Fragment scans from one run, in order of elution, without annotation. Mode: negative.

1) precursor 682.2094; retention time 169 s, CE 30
mz: 630.4214, 546.1680, 578.2045, 590.1647, 658.4948, 411.3188, 410.3161, 622.1944, 562.1945, 411.3036, 658.1542, 658.1856, 657.4884, 632.3971
RA: 100, 67, 53, 52, 42, 33, 29, 21, 13, 13, 11, 11, 11, 10

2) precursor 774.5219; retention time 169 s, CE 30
mz: 774.5215, 756.5125, 686.3597, 130.8886, 688.3549, 756.5323, 724.3738, 724.3233, 688.3832, 692.4448
RA: 100, 64, 27, 22, 15, 14, 13, 7, 5, 3

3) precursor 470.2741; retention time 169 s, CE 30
mz: 255.2304, 134.0777, 253.2125
RA: 100, 43, 5

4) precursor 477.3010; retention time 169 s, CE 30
mz: 477.2944, 477.3205
RA: 100, 50

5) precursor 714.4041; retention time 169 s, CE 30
mz: 628.4198, 664.4387, 678.4197, 409.3046, 583.3688, 365.3322, 439.3539, 662.4092, 628.3928
RA: 100, 51, 43, 38, 14, 8, 7, 7, 3

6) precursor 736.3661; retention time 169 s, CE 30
mz: 662.3947, 92.9290, 89.0249
RA: 100, 90, 15

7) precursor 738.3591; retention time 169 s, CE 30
mz: 688.4378, 688.4127, 570.2698, 658.3018, 702.4471, 686.3745, 628.3471, 94.9239, 463.3534, 614.2806, 584.2996, 570.3030, 570.2888, 540.2824
RA: 100, 24, 23, 16, 14, 11, 11, 10, 9, 8, 8, 8, 5, 5

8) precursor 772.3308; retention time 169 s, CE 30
mz: 686.3736, 686.3514, 128.8903, 722.3463
RA: 100, 31, 27, 14

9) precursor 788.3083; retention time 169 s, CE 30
mz: 738.3154, 144.8665, 738.3456, 702.3356
RA: 100, 82, 47, 31

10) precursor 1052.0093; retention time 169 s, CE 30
mz: 766.0247, 151.2127, 150.8480, 151.5252
RA: 100, 44, 30, 15

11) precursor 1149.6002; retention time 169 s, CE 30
mz: 1149.6127, 61.4101
RA: 100, 1

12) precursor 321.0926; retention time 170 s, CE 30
mz: 148.0381, 46.9953
RA: 100, 11

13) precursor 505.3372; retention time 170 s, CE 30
mz: 505.3326, 403.2534, 152.9935, 421.2611
RA: 100, 8, 7, 6

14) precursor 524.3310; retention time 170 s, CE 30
mz: 474.3402, 255.2345, 505.3360, 474.3218
RA: 100, 87, 26, 19

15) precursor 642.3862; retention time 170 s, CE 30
mz: 592.4018, 463.9852, 436.4930, 624.3841, 143.0752
RA: 100, 14, 14, 13, 6

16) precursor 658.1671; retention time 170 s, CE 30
mz: 658.1666, 590.1630, 578.2014, 622.1781, 546.1851, 546.1583, 518.1783, 546.1697, 520.2077, 622.1262, 562.1761, 547.1641, 140.0048, 622.2082
RA: 100, 13, 13, 10, 7, 6, 4, 2, 2, 2, 2, 2, 2, 1

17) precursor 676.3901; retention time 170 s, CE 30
mz: 638.1613, 640.1574, 658.1636, 462.9837, 640.1309, 407.2946, 497.4084, 658.5120, 578.2236, 514.9984, 626.4177
RA: 100, 73, 68, 57, 53, 53, 47, 41, 38, 36, 26

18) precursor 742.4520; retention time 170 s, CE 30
mz: 692.4540, 467.3909, 628.4131, 690.4359, 525.4630, 692.4174, 628.3914
RA: 100, 15, 7, 5, 5, 4, 4

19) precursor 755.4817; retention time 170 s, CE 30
mz: 614.4452, 717.4212, 719.4230, 692.4783, 719.5115
RA: 100, 7, 5, 5, 4

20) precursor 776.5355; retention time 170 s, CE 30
mz: 776.5300, 758.5436, 130.8867
RA: 100, 41, 3

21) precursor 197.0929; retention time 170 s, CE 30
mz: 59.0160
RA: 100

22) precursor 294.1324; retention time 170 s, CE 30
mz: 142.0841
RA: 100

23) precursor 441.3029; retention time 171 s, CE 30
mz: 116.0744, 397.3182
RA: 100, 87

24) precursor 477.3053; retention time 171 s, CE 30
mz: 441.3083, 441.2940, 236.9881
RA: 100, 90, 22

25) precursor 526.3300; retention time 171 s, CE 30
mz: 474.3292
RA: 100

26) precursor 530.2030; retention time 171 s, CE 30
mz: 480.3038, 255.2330, 494.2270, 197.9541, 138.9202, 494.2068
RA: 100, 80, 34, 6, 5, 3

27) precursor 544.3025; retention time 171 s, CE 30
mz: 494.3581, 492.3418, 492.3574, 480.3039, 275.1928, 255.2353, 356.9800, 250.9707
RA: 100, 16, 15, 9, 7, 7, 4, 4

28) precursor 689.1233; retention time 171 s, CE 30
mz: 653.1436, 689.1141, 577.1257, 609.1648, 551.1711, 653.1716, 609.1361
RA: 100, 51, 41, 36, 29, 25, 21

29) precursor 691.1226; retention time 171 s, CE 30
mz: 605.2802, 691.1248, 653.1536, 655.1629, 609.1564, 655.1106, 611.1669, 641.2736, 120.0089, 128.8896, 655.2704
RA: 100, 73, 62, 46, 38, 26, 19, 13, 11, 9, 7

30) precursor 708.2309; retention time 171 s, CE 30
mz: 658.2389, 146.8677, 620.2697, 144.8676
RA: 100, 62, 35, 9

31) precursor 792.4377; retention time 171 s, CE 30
mz: 756.4593, 756.4925
RA: 100, 33

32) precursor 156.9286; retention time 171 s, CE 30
mz: 61.9902, 59.0152
RA: 100, 49

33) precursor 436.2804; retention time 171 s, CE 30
mz: 436.2820, 196.0355, 140.0129, 239.2375, 375.2257, 78.9588, 336.0801
RA: 100, 17, 9, 9, 5, 4, 2

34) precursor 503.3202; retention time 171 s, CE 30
mz: 503.3362, 503.3175
RA: 100, 64

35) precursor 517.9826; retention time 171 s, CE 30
mz: 466.3354, 466.3161, 464.8441, 195.9715, 142.9670, 248.9774, 468.3293, 409.9868, 354.9825, 193.9837, 303.9830, 250.9751, 301.9799
RA: 100, 62, 31, 30, 30, 28, 23, 22, 20, 20, 19, 17, 9

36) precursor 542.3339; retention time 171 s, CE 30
mz: 492.3451
RA: 100

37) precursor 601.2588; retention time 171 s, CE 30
mz: 329.2378, 328.2366, 549.3643, 330.2386, 549.3427, 565.2953, 551.3821
RA: 100, 55, 43, 33, 29, 15, 14

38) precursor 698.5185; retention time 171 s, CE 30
mz: 698.5275, 483.4055, 78.9582, 394.9694
RA: 100, 2, 1, 1

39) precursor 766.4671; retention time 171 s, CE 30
mz: 716.4567, 692.4673, 146.8647, 716.4328, 716.4818, 730.4662, 491.3849
RA: 100, 89, 34, 28, 22, 19, 5

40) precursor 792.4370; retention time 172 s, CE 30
mz: 756.4622, 756.4274
RA: 100, 24

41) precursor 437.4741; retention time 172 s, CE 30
mz: 239.2435, 376.2315, 240.2372, 240.2486, 197.0412, 196.0392, 196.0289, 141.0106, 78.9586, 142.9724, 140.9723, 375.2289, 140.0117
RA: 100, 75, 65, 65, 59, 59, 54, 38, 37, 31, 31, 25, 23

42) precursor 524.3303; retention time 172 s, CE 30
mz: 255.2318, 474.3464, 474.3271
RA: 100, 55, 41

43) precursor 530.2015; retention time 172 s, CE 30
mz: 480.3084, 494.2312, 255.2288, 197.9580, 224.0619
RA: 100, 61, 58, 6, 4

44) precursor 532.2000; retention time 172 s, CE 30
mz: 480.3090, 255.2364, 496.2355, 494.2109, 494.2292, 496.2168, 256.2396, 494.2478, 140.9123
RA: 100, 63, 56, 45, 41, 9, 9, 6, 3

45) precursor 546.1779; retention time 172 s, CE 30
mz: 327.2323, 283.2411, 218.1005, 494.3638, 510.2082, 494.3485, 236.1132, 269.9547, 229.2006, 213.9336, 496.3090, 177.1525, 149.1381, 496.3669
RA: 100, 61, 37, 31, 27, 26, 24, 10, 9, 9, 8, 6, 6, 5

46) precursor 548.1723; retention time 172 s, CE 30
mz: 512.2043, 329.2374, 510.2090, 327.2293, 255.2387, 328.2353
RA: 100, 74, 58, 25, 22, 12

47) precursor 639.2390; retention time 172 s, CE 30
mz: 639.2431, 595.2171
RA: 100, 5

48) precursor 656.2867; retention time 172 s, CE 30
mz: 94.9247, 618.1753, 620.2621, 620.3066, 620.1538, 606.2853, 620.1869, 310.0470, 620.2783, 606.4684, 92.9296, 132.8862, 248.0310, 620.0822
RA: 100, 50, 28, 28, 28, 28, 21, 20, 14, 14, 11, 10, 9, 7

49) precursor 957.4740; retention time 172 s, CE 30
mz: 957.4763, 921.4638
RA: 100, 23

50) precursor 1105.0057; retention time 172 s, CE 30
mz: 802.3331
RA: 100

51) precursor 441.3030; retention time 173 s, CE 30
mz: 225.7494, 228.2373, 225.9449, 224.1890, 129.1048, 222.1750, 229.0590, 226.9474, 226.1327, 224.7842, 223.9822, 116.0635, 223.8321, 221.2655
RA: 100, 75, 75, 75, 61, 50, 38, 38, 38, 37, 25, 18, 12, 12

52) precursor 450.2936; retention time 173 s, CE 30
mz: 450.2972, 210.0517, 253.2597, 196.0356
RA: 100, 51, 28, 16

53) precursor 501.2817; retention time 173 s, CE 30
mz: 501.2752, 174.0129, 283.2351, 252.9639, 87.9735, 144.9674, 89.9742
RA: 100, 88, 75, 71, 31, 27, 21

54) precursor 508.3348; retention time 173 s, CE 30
mz: 283.2698, 508.3287, 311.2938
RA: 100, 37, 37

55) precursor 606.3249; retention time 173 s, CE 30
mz: 331.2665, 556.3370, 329.2431, 554.2953, 554.3273, 546.3269, 301.2200, 520.3116, 500.1385, 218.1030, 556.3611, 485.2670
RA: 100, 96, 17, 15, 15, 15, 11, 11, 7, 5, 4, 3

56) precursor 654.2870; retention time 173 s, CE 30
mz: 92.9269, 604.3002, 618.1810, 618.1509, 130.8906, 144.8740, 146.8651
RA: 100, 90, 39, 22, 20, 11, 8

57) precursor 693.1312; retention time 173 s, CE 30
mz: 607.2842, 605.2907, 581.1450, 657.4869, 611.1709, 657.1745, 130.8896, 131.8904, 605.2753, 657.1464, 657.2033
RA: 100, 97, 60, 56, 49, 41, 34, 18, 17, 15, 10

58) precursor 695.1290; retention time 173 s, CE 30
mz: 695.1243, 605.2908, 607.2931, 659.1726, 657.5065, 611.1501, 542.5133, 611.1796, 607.2727, 132.8848, 140.9765, 89.9696, 178.9502, 598.2049
RA: 100, 57, 38, 25, 20, 19, 18, 14, 14, 12, 7, 6, 5, 5

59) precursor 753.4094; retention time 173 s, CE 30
mz: 717.4493, 753.4142, 715.4360, 715.4126, 715.4681
RA: 100, 80, 30, 13, 5

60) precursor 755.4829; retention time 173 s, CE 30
mz: 614.4493, 717.4335, 719.5517
RA: 100, 7, 5

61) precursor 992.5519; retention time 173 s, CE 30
mz: 992.5688, 992.6759, 992.7864, 992.6565
RA: 100, 1, 1, 1

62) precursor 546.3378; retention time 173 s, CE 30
mz: 327.2300, 494.3605, 283.2398, 218.1025, 510.2109, 249.1861, 146.0914, 72.9946, 236.1191, 229.1912, 494.3121
RA: 100, 32, 30, 19, 5, 4, 4, 4, 3, 3, 3

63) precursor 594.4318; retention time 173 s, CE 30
mz: 508.3289, 301.2107, 329.4761
RA: 100, 64, 13

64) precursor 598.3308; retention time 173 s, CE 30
mz: 327.2303, 546.3407, 283.2418, 548.3494, 329.2386, 218.1017, 328.2360, 501.2875, 236.1117
RA: 100, 79, 25, 17, 11, 10, 5, 3, 3

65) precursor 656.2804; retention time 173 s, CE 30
mz: 94.9231, 620.2626, 310.0367, 620.1595, 606.3071, 132.8854, 92.9298, 148.8624, 552.3352
RA: 100, 31, 29, 26, 25, 23, 14, 13, 5

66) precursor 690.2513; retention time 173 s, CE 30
mz: 604.2873, 128.8916, 640.2636, 654.2818, 604.3971, 631.1389
RA: 100, 15, 11, 6, 5, 3

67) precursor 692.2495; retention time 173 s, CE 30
mz: 606.2826, 604.2770, 130.8882, 604.2973, 642.2534, 467.3731, 128.8908, 605.2806, 640.2885, 278.0428
RA: 100, 94, 46, 39, 22, 8, 5, 5, 4, 3

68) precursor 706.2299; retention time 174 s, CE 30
mz: 656.2421, 144.8679, 620.2623, 310.0348, 437.1350, 620.2946, 656.2108
RA: 100, 85, 33, 13, 11, 11, 8

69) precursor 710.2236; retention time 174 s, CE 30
mz: 660.4004, 148.8622, 660.2358, 658.2375, 146.8724, 435.3228, 620.2521, 146.8582
RA: 100, 21, 16, 11, 7, 6, 5, 3

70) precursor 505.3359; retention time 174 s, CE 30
mz: 505.3399, 152.9921, 237.0656, 421.2762, 403.2521, 267.2800, 403.2674, 181.0347, 78.9602, 421.2471
RA: 100, 6, 4, 3, 3, 2, 1, 1, 1, 1

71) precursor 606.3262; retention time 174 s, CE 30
mz: 556.3319, 331.2636, 520.3165, 301.2067, 331.2792, 606.3341, 554.3274, 546.3181, 301.2205, 327.2376, 410.9765, 140.9749, 329.2444, 570.3333
RA: 100, 58, 20, 15, 15, 11, 10, 10, 10, 7, 7, 7, 6, 5

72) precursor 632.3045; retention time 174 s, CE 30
mz: 546.3412, 327.2311, 501.2885
RA: 100, 34, 6

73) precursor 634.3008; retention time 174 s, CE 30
mz: 546.3424, 327.2323, 283.2417, 548.3442, 548.3630
RA: 100, 36, 7, 5, 3

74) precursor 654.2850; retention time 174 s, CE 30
mz: 92.9267, 604.2925, 501.2580, 130.8908, 604.4230, 546.3392, 146.8645, 636.3973, 327.2346, 604.4376
RA: 100, 57, 19, 14, 13, 12, 9, 9, 6, 4

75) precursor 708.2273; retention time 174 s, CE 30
mz: 146.8673, 658.2458, 622.2613, 656.2231, 620.2764, 310.0361, 658.2776, 312.0405, 144.8660, 310.0435, 620.2495
RA: 100, 69, 27, 26, 23, 8, 7, 6, 5, 5, 5

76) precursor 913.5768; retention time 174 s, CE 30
mz: 913.5833, 688.4314, 688.4518
RA: 100, 7, 2

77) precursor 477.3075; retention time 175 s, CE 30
mz: 477.3089, 375.2261, 441.2979, 152.9949, 181.0350, 237.0618, 239.2263
RA: 100, 11, 11, 7, 4, 3, 2

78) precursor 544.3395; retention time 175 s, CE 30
mz: 494.3615, 492.3430
RA: 100, 27

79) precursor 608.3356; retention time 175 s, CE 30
mz: 331.2628, 556.3361, 494.3454, 558.3464, 520.3229, 333.2788, 558.4432, 413.9790, 301.2254, 128.8941, 339.3235
RA: 100, 99, 62, 60, 58, 56, 21, 21, 18, 15, 9

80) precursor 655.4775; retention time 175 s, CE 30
mz: 655.4792, 92.9270, 605.3058, 140.0159, 547.3452
RA: 100, 4, 4, 1, 1

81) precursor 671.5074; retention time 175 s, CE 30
mz: 671.5106, 140.0110
RA: 100, 1

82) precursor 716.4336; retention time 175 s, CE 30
mz: 666.4473, 664.4232, 716.4325, 671.5059, 441.3772, 658.4939, 439.3713, 658.4722, 658.5193
RA: 100, 43, 12, 11, 8, 6, 5, 3, 3

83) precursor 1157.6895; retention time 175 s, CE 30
mz: 596.3372, 546.3455, 1157.7037, 692.4670, 1107.7076, 890.0529
RA: 100, 22, 21, 8, 7, 5

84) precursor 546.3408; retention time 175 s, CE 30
mz: 327.2299, 283.2417, 218.1028, 494.3549, 546.3410, 236.1108, 229.1944
RA: 100, 40, 17, 17, 12, 9, 4

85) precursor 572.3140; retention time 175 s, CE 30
mz: 301.2152, 520.3222, 218.1024, 522.3599, 257.2254, 302.2152, 536.2773, 522.3906, 303.2467, 236.1108, 536.2374, 536.1952, 303.2166, 522.4125
RA: 100, 22, 13, 12, 11, 8, 7, 7, 6, 5, 5, 5, 4, 4

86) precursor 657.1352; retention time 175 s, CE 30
mz: 657.1406, 140.0102, 621.1621
RA: 100, 62, 60

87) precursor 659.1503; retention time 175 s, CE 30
mz: 659.1503, 623.1786, 657.5013, 519.1695, 579.1838, 505.1884, 547.1558, 564.1612, 521.1778, 535.1949, 503.1636, 545.1459, 621.1592, 600.1176
RA: 100, 24, 17, 9, 7, 7, 6, 5, 5, 4, 4, 3, 3, 3

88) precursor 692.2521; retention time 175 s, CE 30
mz: 606.2866, 604.2869, 130.8883, 642.2775, 659.5101, 659.1791, 604.3412, 580.1907, 128.8903
RA: 100, 90, 31, 13, 12, 4, 3, 3, 3

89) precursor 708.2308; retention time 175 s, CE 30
mz: 146.8646, 658.2281, 622.2482, 656.2415, 620.2504, 672.5044, 658.2501, 144.8675, 310.0428, 656.2083, 598.3278, 312.0268
RA: 100, 56, 50, 46, 18, 17, 16, 12, 7, 7, 7, 3

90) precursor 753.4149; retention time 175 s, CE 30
mz: 717.4385, 753.4177, 715.4363
RA: 100, 54, 44

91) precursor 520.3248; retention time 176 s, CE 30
mz: 257.2176, 462.2945, 301.2160, 203.1864, 301.2019, 484.1589, 195.9716, 142.9678
RA: 100, 89, 81, 59, 54, 46, 44, 12

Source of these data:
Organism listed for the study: Galaxea fascicularis, Clavularia inflata
Acquired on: ABI Sciex 6600 TripleTOF
Preparation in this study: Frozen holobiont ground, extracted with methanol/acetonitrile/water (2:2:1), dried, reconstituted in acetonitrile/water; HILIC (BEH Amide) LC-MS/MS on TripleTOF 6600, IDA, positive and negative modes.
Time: 72 h
Treatment: control (27 °C)
Method: HILIC, negative mode
Material: whole coral holobiont
This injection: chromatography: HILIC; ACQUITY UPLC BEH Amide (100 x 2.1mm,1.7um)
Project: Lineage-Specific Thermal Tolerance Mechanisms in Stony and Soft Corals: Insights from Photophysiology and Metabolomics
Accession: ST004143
